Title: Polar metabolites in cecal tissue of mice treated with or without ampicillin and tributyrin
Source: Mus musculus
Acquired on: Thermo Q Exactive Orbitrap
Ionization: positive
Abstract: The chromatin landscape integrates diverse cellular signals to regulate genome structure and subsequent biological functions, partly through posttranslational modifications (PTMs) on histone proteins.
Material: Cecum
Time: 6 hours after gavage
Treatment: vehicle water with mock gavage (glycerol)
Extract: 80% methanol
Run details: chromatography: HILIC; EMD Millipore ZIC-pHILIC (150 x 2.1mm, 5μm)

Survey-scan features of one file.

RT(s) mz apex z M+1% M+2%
376 104.045 5.2e4 - - -
376 236.113 3.7e4 - - -
377 194.081 7.4e4 - - -
378 798.471 4.4e4 - - -
381 426.321 7.7e4 1 27 -
381 204.087 4.4e4 - - -
381 258.170 3.9e4 - - -
382 797.468 9.0e4 - - -
383 203.139 1.0e5 - - -
383 144.066 6.2e4 - - -
383 263.139 5.8e4 - - -
383 176.038 5.3e4 - - -
383 124.076 4.9e4 - - -
384 593.333 2.4e5 1 39 -
384 512.358 6.5e4 1 35 -
384 579.400 4.7e4 1 39 -
385 200.164 4.3e4 - - -
388 651.327 6.5e4 1 32 -
388 592.321 3.9e4 - - -
389 152.071 6.3e4 - - -
389 367.332 3.9e4 - - -
390 659.405 8.0e4 1 37 8
391 99.055 4.0e5 1 5 -
391 162.112 5.7e4 - - -
391 200.237 4.3e4 - - -
391 649.311 7.6e4 - - -
393 81.045 1.9e5 - - -
393 144.102 8.1e4 - - -
393 231.123 6.0e4 - - -
393 137.046 5.6e4 - - -
393 122.071 4.2e4 - - -
395 277.199 7.5e4 - - -
395 591.318 1.0e5 - - -
397 342.202 5.6e4 - - -
397 114.055 4.4e4 - - -
397 623.296 6.1e4 1 31 -
397 546.321 3.8e4 1 29 -
399 112.062 1.2e5 - - -
399 174.112 6.6e4 - - -
399 256.077 4.2e4 - - -
